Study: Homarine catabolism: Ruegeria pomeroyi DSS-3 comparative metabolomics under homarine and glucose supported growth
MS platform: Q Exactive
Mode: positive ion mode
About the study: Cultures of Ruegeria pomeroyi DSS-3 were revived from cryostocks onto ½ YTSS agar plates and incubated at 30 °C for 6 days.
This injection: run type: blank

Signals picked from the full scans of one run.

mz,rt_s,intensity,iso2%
233.9804,1442,2.1e4,-
167.0472,1442,1.9e4,-
135.0665,1442,1.8e4,-
101.0255,1443,5.4e4,-
247.9831,1443,4.1e4,-
192.0617,1443,3.6e4,-
283.9538,1443,2.8e4,-
201.0301,1443,2.5e4,-
115.0756,1443,2.4e4,-
123.0919,1443,2.0e4,-
206.9340,1443,1.8e4,-
314.0011,1443,1.7e4,-
238.0349,1444,3.6e4,-
230.0845,1444,2.8e4,-
165.0510,1444,2.8e4,-
104.9082,1444,2.2e4,-
234.1336,1444,1.6e4,-
151.0353,1445,1.7e5,-
143.0108,1445,4.7e4,-
203.9934,1445,2.4e4,-
70.0406,1445,1.8e4,-
95.0443,1446,3.7e4,-
222.9524,1446,2.6e4,-
462.1463,1446,2.6e4,-
114.0746,1446,2.5e4,-
126.0414,1446,1.7e4,-
60.0815,1446,1.6e4,-
217.9500,1446,1.6e4,-
201.0390,1447,3.5e4,-
188.1281,1447,2.5e4,-
232.1137,1447,2.2e4,-
142.9964,1447,2.0e4,-
171.1378,1447,1.7e4,-
199.1694,1448,3.0e4,-
184.0374,1448,2.8e4,-
325.9604,1448,2.4e4,-
121.9733,1448,2.2e4,-
124.0375,1448,2.1e4,-
226.1801,1448,2.0e4,-
165.0635,1449,2.7e4,-
76.0593,1449,2.6e4,-
190.9564,1449,2.2e4,-
331.0108,1449,2.0e4,-
155.0702,1449,1.9e4,-
112.0953,1449,1.9e4,-
256.1653,1449,1.8e4,-
90.0919,1450,1.8e5,-
162.9291,1450,1.0e5,-
125.9864,1450,4.1e4,-
187.9778,1450,2.5e4,-
327.9437,1450,2.3e4,-
146.0812,1450,2.1e4,-
183.0876,1450,2.1e4,-
112.1124,1450,2.1e4,-
195.0876,1450,2.0e4,-
120.0327,1451,3.8e4,-
212.9382,1451,3.4e4,-
97.0652,1451,2.1e4,-
178.9030,1451,1.9e4,-
130.0500,1452,3.6e4,-
269.0105,1452,3.2e4,-
83.0152,1452,2.8e4,-
123.0807,1452,2.7e4,-
344.9555,1452,2.7e4,-
89.0796,1452,2.3e4,-
139.0754,1452,2.6e4,-
215.0188,1452,2.6e4,-
136.9498,1453,4.4e4,-
98.9951,1453,3.4e4,-
128.1071,1453,2.3e4,-
145.0608,1453,2.3e4,-
130.9330,1454,6.2e4,-
123.0073,1454,4.6e4,-
104.9082,1454,2.5e4,-
190.0499,1454,2.1e4,-
172.1160,1454,2.0e4,-
169.1447,1454,1.7e4,-
168.1132,1455,3.0e4,-
143.0928,1455,2.5e4,-
86.0734,1455,2.5e4,-
137.9807,1455,2.3e4,-
240.1424,1455,2.1e4,-
143.9968,1456,3.8e4,-
127.0753,1456,3.5e4,-
123.9242,1456,1.8e4,-
82.0657,1457,3.2e4,-
267.9764,1457,2.8e4,-
170.1175,1457,2.3e4,-
162.0873,1457,2.1e4,-
173.0809,1457,1.8e4,-
177.0720,1457,1.8e4,-
198.0550,1458,1.4e5,-
111.0395,1458,8.1e4,-
183.0780,1458,7.1e4,-
185.0234,1458,4.4e4,-
101.9846,1458,3.3e4,-
102.1282,1458,2.7e4,-
199.1190,1458,2.7e4,-
171.0877,1458,2.7e4,-
97.0652,1458,2.7e4,-
124.0375,1458,2.4e4,-
187.9780,1458,2.2e4,-
453.9026,1458,2.0e4,-
223.9542,1458,1.8e4,-
141.0138,1458,1.8e4,-
193.1084,1458,1.7e4,-
120.9724,1459,1.0e5,-
158.1541,1459,2.6e4,-
176.0254,1459,2.5e4,-
197.9718,1459,1.9e4,-
146.0298,1459,1.7e4,-
132.1020,1459,1.7e4,-
112.0559,1459,1.7e4,-
99.5316,1460,3.6e4,-
119.0360,1460,3.3e4,-
115.0757,1460,3.0e4,-
200.0341,1460,2.6e4,-
135.1017,1460,2.6e4,-
157.1084,1460,2.3e4,-
126.0915,1460,2.1e4,-
71.0499,1460,1.7e4,-
102.0223,1461,8.9e4,-
170.9254,1461,3.9e4,-
328.9777,1461,3.7e4,-
129.0912,1461,3.2e4,-
155.0815,1461,3.2e4,-
183.1015,1461,2.9e4,-
167.1067,1461,2.9e4,-
183.0877,1461,2.4e4,-
197.1034,1461,2.3e4,-
60.0812,1461,1.8e4,-
144.0768,1462,1.3e5,-
132.9660,1462,5.2e4,-
122.0449,1462,2.8e4,-
122.5473,1462,2.4e4,-
128.0195,1463,4.3e4,-
71.0611,1463,3.5e4,-
180.1243,1463,2.8e4,-
140.0669,1463,2.6e4,-
139.0502,1463,2.5e4,-
92.0711,1463,2.5e4,-
195.1235,1463,2.4e4,-
98.0798,1463,2.2e4,-
136.0619,1463,2.0e4,-
187.0564,1463,1.8e4,-
97.0514,1463,1.7e4,-
68.0502,1464,4.8e4,-
140.1182,1464,2.9e4,-
152.0359,1464,2.4e4,-
196.1189,1464,2.0e4,-
101.0256,1464,6.4e4,-
158.0149,1464,5.3e4,-
157.9794,1464,3.5e4,-
226.7276,1464,3.0e4,-
102.0135,1464,2.4e4,-
127.0749,1465,2.4e4,-
172.1161,1465,2.0e4,-
179.9968,1465,2.0e4,-
160.0622,1466,3.6e4,-
111.0807,1466,2.8e4,-
244.1907,1466,2.4e4,-
99.0673,1466,2.3e4,-
126.0415,1466,1.8e4,-
120.0327,1467,3.8e4,-
152.1281,1467,3.1e4,-
121.9732,1467,2.3e4,-
200.0423,1467,2.3e4,-
91.5429,1468,5.0e4,-
84.0119,1468,4.5e4,-
98.0735,1468,2.9e4,-
225.2072,1468,2.2e4,-
108.0448,1468,2.0e4,-
252.1444,1468,2.0e4,-
135.0664,1468,1.8e4,-
89.0351,1468,1.8e4,-
86.0844,1469,1.7e5,-
126.0663,1469,1.7e5,-
115.0950,1469,3.7e4,-
101.0601,1469,2.8e4,-
173.0009,1469,2.5e4,-
123.0748,1469,2.4e4,-
195.0654,1470,4.0e4,-
244.9345,1470,2.6e4,-
199.9962,1470,2.4e4,-
144.0656,1470,2.1e4,-
169.1223,1470,2.0e4,-
239.9845,1470,1.9e4,-
203.9933,1471,3.0e4,-
226.9363,1471,2.8e4,-
172.0967,1471,2.5e4,-
240.1424,1471,2.2e4,-
140.9972,1472,4.2e4,-
97.0651,1472,2.7e4,-
234.1337,1472,2.3e4,-
94.5459,1473,3.6e4,-
122.9700,1473,2.4e4,-
142.0517,1474,1.8e5,-
135.0765,1474,1.2e5,-
173.9924,1474,8.7e4,-
220.9196,1474,7.3e4,-
130.0500,1474,3.7e4,-
113.0348,1474,2.3e4,-
169.0719,1474,2.1e4,-
179.1291,1474,1.8e4,-
153.0658,1474,1.8e4,-
165.0510,1475,3.3e4,-
229.1434,1475,3.2e4,-
112.1124,1475,1.7e4,-
218.9840,1476,2.3e4,-
100.0636,1476,2.3e4,-
157.1223,1476,2.1e4,-
159.0764,1476,2.1e4,-
96.9578,1477,1.2e5,-
223.9866,1477,4.1e4,-
97.0080,1477,2.7e4,-
124.0379,1477,2.2e4,-
92.0712,1477,2.0e4,-
185.1173,1478,3.3e4,-
113.0600,1478,2.7e4,-
127.0753,1478,2.4e4,-
185.1272,1478,2.2e4,-
199.9496,1478,2.1e4,-
104.0841,1478,1.9e4,-
96.0241,1478,1.8e4,-
154.9478,1479,5.8e4,-
200.0340,1479,2.8e4,-
132.1020,1479,2.4e4,-
126.0915,1479,2.0e4,-
226.9366,1479,1.9e4,-
193.1335,1479,1.7e4,-
143.0302,1480,3.6e4,-
234.0769,1480,3.1e4,-
154.0611,1480,3.0e4,-
236.8973,1480,2.8e4,-
183.1015,1480,2.5e4,-
125.0447,1480,2.1e4,-
102.0135,1480,1.9e4,-
138.0342,1481,4.6e4,-
91.0547,1481,3.2e4,-
102.1281,1481,2.8e4,-
233.9677,1481,2.7e4,-
232.1136,1481,2.3e4,-
241.1546,1482,4.3e4,-
260.9122,1482,4.0e4,-
136.1121,1482,3.6e4,-
199.1694,1482,3.0e4,-
168.0437,1482,2.4e4,-
119.0398,1483,1.4e5,-
153.0328,1483,3.6e4,-
213.0773,1483,2.4e4,-
98.0968,1483,1.7e4,-
89.0796,1484,2.6e4,-
136.0455,1484,2.6e4,-
122.9700,1484,2.4e4,-
115.0757,1484,2.2e4,-
87.0446,1484,1.7e4,-
149.0597,1484,1.6e4,-
140.0169,1485,4.1e4,-
149.0557,1485,2.8e4,-
169.0720,1485,2.8e4,-
158.1539,1485,2.7e4,-
157.0860,1485,2.6e4,-
121.0762,1485,2.3e4,-
134.0126,1486,6.4e4,-
111.0807,1486,3.0e4,-
146.0811,1486,3.0e4,-
61.0291,1486,2.3e4,-
171.1379,1486,2.2e4,-
327.9434,1486,2.1e4,-
230.0845,1486,2.1e4,-
170.1175,1487,3.0e4,-
139.0502,1487,2.8e4,-
128.1071,1487,2.7e4,-
82.0270,1487,2.6e4,-
194.0846,1488,6.7e4,-
61.0512,1488,4.2e4,-
199.0060,1488,3.5e4,-
181.9389,1488,3.3e4,-
150.0662,1488,2.6e4,-
127.0746,1488,2.3e4,-
125.0823,1489,8.2e4,-
172.9584,1489,4.3e4,-
279.1589,1489,4.3e4,-
137.0710,1489,3.0e4,-
277.0978,1489,2.9e4,-
179.9969,1489,2.7e4,-
201.0391,1489,2.3e4,-
196.9745,1489,2.0e4,-
200.0880,1490,1.1e5,-
136.0618,1490,3.6e4,-
125.0962,1490,3.2e4,-
101.9846,1490,3.2e4,-
244.9345,1490,3.1e4,-
179.0606,1491,1.0e5,-
137.0502,1491,9.3e4,-
127.0479,1491,4.6e4,-
160.0622,1491,3.9e4,-
172.1161,1491,2.9e4,-
172.0969,1491,2.5e4,-
120.0784,1491,2.0e4,-
203.9932,1492,3.0e4,-
70.0405,1492,3.4e4,-
215.0188,1492,2.8e4,-
183.1016,1492,2.2e4,-
118.1229,1492,2.2e4,-
161.0590,1493,4.7e4,-
195.0877,1493,3.9e4,-
159.0077,1493,3.8e4,-
167.1067,1493,3.7e4,-
165.0509,1494,2.8e4,-
140.0669,1494,2.8e4,-
113.0601,1494,2.2e4,-
137.9838,1495,1.3e5,-
175.0390,1495,7.3e4,-
179.0103,1495,4.1e4,-
167.0677,1495,3.0e4,-
226.1802,1495,2.8e4,-
244.1908,1495,2.6e4,-
259.0082,1496,2.8e4,-
123.0999,1496,2.7e4,-
